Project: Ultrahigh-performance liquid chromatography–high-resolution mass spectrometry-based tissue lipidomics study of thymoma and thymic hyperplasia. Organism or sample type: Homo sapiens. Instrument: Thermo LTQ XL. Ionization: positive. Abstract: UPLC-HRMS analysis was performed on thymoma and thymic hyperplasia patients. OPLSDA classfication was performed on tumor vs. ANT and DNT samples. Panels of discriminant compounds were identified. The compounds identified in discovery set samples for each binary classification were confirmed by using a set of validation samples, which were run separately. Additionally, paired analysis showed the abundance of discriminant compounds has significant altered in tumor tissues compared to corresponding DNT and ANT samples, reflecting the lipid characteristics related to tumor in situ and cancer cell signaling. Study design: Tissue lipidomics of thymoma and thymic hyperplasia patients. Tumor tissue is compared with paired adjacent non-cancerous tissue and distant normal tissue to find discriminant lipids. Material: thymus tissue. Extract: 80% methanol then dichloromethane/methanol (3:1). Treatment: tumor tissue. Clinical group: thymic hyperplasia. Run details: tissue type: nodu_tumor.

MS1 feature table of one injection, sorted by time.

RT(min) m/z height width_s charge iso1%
17.13 893.753 6.5e3 7 1 75
17.13 294.982 4.6e3 8 - -
17.15 436.340 4.3e4 10 1 20
17.15 867.737 7.0e3 6 1 67
17.16 324.216 6.7e4 10 - -
17.16 829.723 1.5e4 6 1 51
17.16 151.061 5.1e3 8 - -
17.16 836.796 4.3e3 6 - -
17.16 186.043 4.2e3 9 - -
17.18 121.119 9.4e3 11 - -
17.18 880.830 8.1e3 7 - -
17.18 881.833 7.3e3 5 - -
17.20 196.826 1.4e4 6 - -
17.20 102.129 6.4e3 3 - -
17.20 144.065 5.5e3 21 - -
17.21 187.126 4.4e3 10 - -
17.23 902.948 1.0e4 9 - -
17.24 907.767 4.3e4 10 - -
17.24 877.717 3.2e4 6 - -
17.24 903.875 2.3e4 5 - -
17.24 273.493 1.9e4 6 - -
17.24 877.178 1.0e4 6 2 108
17.24 877.618 8.1e3 6 3 90
17.24 920.822 6.3e3 7 - -
17.24 986.908 4.9e3 10 - -
17.24 903.028 4.3e3 5 - -
17.24 577.444 3.9e3 11 - -
17.26 103.205 4.2e4 7 - -
17.26 877.879 3.0e4 5 1 35
17.26 196.829 3.0e4 7 - -
17.26 219.203 2.7e4 6 2 21
17.26 103.316 2.1e4 5 - -
17.26 851.766 1.8e4 5 - -
17.26 225.707 1.8e4 8 2 48
17.26 906.812 1.7e4 8 - -
17.26 877.639 1.5e4 6 - -
17.26 877.691 1.4e4 6 - -
17.26 794.853 1.3e4 9 - -
17.26 877.052 1.3e4 6 - -
17.26 876.592 1.2e4 4 3 174
17.26 877.595 9.1e3 5 3 117
17.26 219.328 6.7e3 5 - -
17.26 222.419 6.0e3 5 - -
17.27 877.777 6.8e4 7 1 27
17.27 881.753 6.6e4 10 1 66
17.27 103.540 6.0e4 10 - -
17.27 196.827 3.3e4 7 - -
17.27 897.728 2.4e4 9 1 47
17.27 198.715 1.9e4 8 - -
17.27 219.454 1.5e4 6 - -
17.27 429.242 1.4e4 6 - -
17.27 877.660 1.3e4 5 - -
17.27 905.804 1.2e4 7 - -
17.27 965.789 1.2e4 9 - -
17.27 225.957 1.1e4 7 - -
17.27 618.106 1.1e4 7 - -
17.27 903.722 1.0e4 7 - -
17.27 876.581 1.0e4 5 3 200
17.27 904.962 8.2e3 7 - -
17.27 577.486 6.9e3 5 - -
17.27 551.471 6.6e3 6 - -
17.27 196.908 6.4e3 8 - -
17.27 946.837 5.3e3 8 - -
17.27 198.708 5.3e3 13 - -
17.27 190.776 5.3e3 7 - -
17.27 198.727 5.3e3 8 - -
17.27 524.453 5.0e3 7 - -
17.27 198.634 4.2e3 9 - -
17.29 902.786 6.0e4 8 1 41
17.29 902.859 5.3e4 7 1 65
17.29 908.771 2.7e4 9 1 37
17.29 283.741 2.6e4 8 - -
17.29 902.907 2.3e4 8 1 51
17.29 923.741 1.7e4 10 1 56
17.29 100.761 1.6e4 7 - -
17.29 859.768 8.5e3 5 - -
17.29 897.770 7.3e3 12 - -
17.29 212.699 6.1e3 6 - -
17.29 604.503 5.3e3 13 - -
17.30 855.740 2.5e4 8 1 37
17.30 850.822 2.1e4 5 1 53
17.30 850.760 2.0e4 7 - -
17.30 858.790 1.7e4 5 - -
17.30 879.837 1.6e4 8 - -
17.30 930.815 1.1e4 7 - -
17.30 881.823 1.1e4 7 - -
17.30 930.800 9.1e3 9 - -
17.30 832.774 6.5e3 7 - -
17.30 603.502 6.2e3 5 - -
17.30 194.060 5.7e3 9 - -
17.32 502.290 2.3e4 7 1 36
17.33 784.750 1.2e4 7 1 54
17.33 724.524 1.0e4 6 - -
17.35 982.877 8.2e3 8 1 69
17.35 429.253 6.2e3 8 - -
17.35 829.722 6.1e3 10 - -
17.35 886.819 5.2e3 6 1 68
17.37 860.805 7.8e3 9 1 73
17.38 876.763 6.9e3 5 - -
17.38 808.773 6.6e3 9 - -
17.38 895.768 5.0e3 7 - -
17.40 916.829 6.9e4 8 1 50
17.40 478.291 4.2e4 7 1 14
17.40 944.860 2.6e4 8 1 60
17.40 700.524 9.5e3 7 1 52
17.40 835.791 4.4e3 19 - -
17.41 852.726 4.1e3 7 - -
17.45 909.863 6.2e3 6 - -
17.45 794.866 4.9e3 10 - -
17.45 936.891 4.0e3 4 - -
17.47 857.754 1.9e4 7 1 74
17.47 834.788 7.1e3 13 - -
17.47 873.728 5.9e3 5 1 55
17.48 100.650 5.0e4 3 - -
17.50 984.890 5.7e3 11 1 75
17.50 236.113 4.8e3 5 - -
17.50 904.764 4.5e3 7 - -
17.50 988.921 4.4e3 7 - -
17.52 103.429 3.3e4 7 - -
17.52 103.540 1.8e4 7 - -
17.52 905.864 1.3e4 6 - -
17.52 106.543 4.6e3 6 - -
17.53 103.653 7.6e4 7 - -
17.53 100.762 6.5e4 7 - -
17.53 103.764 4.5e4 7 - -
17.53 909.784 3.3e4 8 1 60
17.53 103.876 8.7e3 4 - -
17.53 906.812 5.6e3 6 - -
17.53 935.799 5.5e3 7 1 74
17.53 226.211 5.1e3 7 - -
17.55 100.873 1.7e4 6 - -
17.55 925.758 1.2e4 8 1 55
17.55 909.854 8.6e3 6 - -
17.55 905.771 5.6e3 6 - -
17.57 883.770 1.6e4 7 1 60
17.57 860.803 6.7e3 7 - -
17.58 100.650 6.4e4 4 - -
17.58 794.847 5.0e3 11 - -
17.58 429.243 4.2e3 11 - -
17.58 876.779 4.1e3 13 - -
17.60 502.290 1.4e4 7 1 31
17.60 786.767 1.3e4 7 1 49
17.62 752.555 6.3e3 8 1 51
17.62 480.306 5.2e3 10 - -
17.63 116.143 6.7e4 25 - -
17.63 145.169 5.2e4 26 1 4
17.63 196.831 8.9e3 7 - -
17.63 868.821 5.4e3 10 - -
17.63 888.834 4.3e3 10 1 61
17.63 863.823 4.0e3 22 - -
17.65 918.845 3.4e4 10 - -
17.65 478.290 1.3e4 6 1 25
17.65 895.848 9.5e3 11 - -
17.65 728.556 6.2e3 7 1 58
17.65 836.803 5.5e3 10 1 64
17.67 892.830 4.0e4 9 1 61
17.67 920.860 2.3e4 9 1 65
17.67 946.875 1.6e4 10 1 66
17.67 890.849 4.2e3 10 - -
17.69 862.818 6.3e3 12 - -
17.70 100.986 2.5e4 6 - -
17.70 101.098 1.3e4 5 - -
17.70 885.784 1.2e4 7 1 57
17.70 196.828 8.2e3 9 - -
17.70 936.891 6.0e3 6 - -
17.70 901.757 4.4e3 6 - -
17.72 806.793 4.1e3 8 1 63
17.77 960.892 5.9e4 8 1 63
17.77 103.653 6.3e3 6 - -
17.79 937.885 7.7e3 5 - -
17.81 100.762 2.6e4 6 - -
17.81 103.877 1.5e4 6 - -
17.81 100.874 1.4e4 5 - -
17.81 986.907 8.8e3 10 1 83
17.81 911.799 7.8e3 6 1 54
17.81 103.988 6.4e3 4 - -
17.88 157.133 3.9e3 15 - -
